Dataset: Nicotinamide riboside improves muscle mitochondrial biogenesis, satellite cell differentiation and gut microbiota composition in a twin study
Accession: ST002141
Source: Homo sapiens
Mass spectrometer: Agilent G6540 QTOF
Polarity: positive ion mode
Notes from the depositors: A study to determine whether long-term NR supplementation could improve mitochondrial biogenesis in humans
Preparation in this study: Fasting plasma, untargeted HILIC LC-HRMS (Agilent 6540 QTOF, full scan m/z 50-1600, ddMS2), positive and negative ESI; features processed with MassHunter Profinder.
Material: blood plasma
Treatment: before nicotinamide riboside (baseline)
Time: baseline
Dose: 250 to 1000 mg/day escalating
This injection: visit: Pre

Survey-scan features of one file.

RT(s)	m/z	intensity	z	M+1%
251	289.294	3.9e2	-	-
252	381.339	7.0e2	-	-
252	266.222	6.9e2	-	-
252	243.137	4.6e2	-	-
252	184.145	4.2e2	-	-
252	111.091	5.8e2	-	-
252	316.322	5.4e2	-	-
252	538.537	4.9e2	-	-
252	214.180	4.8e2	-	-
253	453.343	6.5e2	-	-
253	141.103	5.8e2	-	-
253	152.070	3.9e2	-	-
254	258.109	1.0e3	-	-
254	174.124	9.0e2	-	-
254	496.342	6.1e2	-	-
254	251.188	5.7e2	-	-
254	149.060	1.6e3	-	-
254	246.108	1.6e3	-	-
254	103.053	9.4e2	-	-
254	828.533	9.3e2	1	62
254	208.133	4.5e2	-	-
254	364.144	4.4e2	-	-
254	256.172	4.2e2	-	-
254	115.086	4.0e2	-	-
255	584.470	8.0e2	-	-
255	226.157	7.8e2	-	-
255	126.066	7.5e2	-	-
255	430.162	5.4e2	-	-
255	372.347	5.3e2	-	-
255	458.185	5.0e2	-	-
255	145.985	4.0e2	-	-
255	199.131	7.4e2	-	-
255	615.487	6.1e2	-	-
255	170.129	4.7e2	-	-
255	229.199	4.5e2	-	-
255	211.143	4.1e2	-	-
255	386.121	4.1e2	-	-
255	309.298	3.9e2	-	-
256	513.419	6.4e2	-	-
256	378.327	5.7e2	-	-
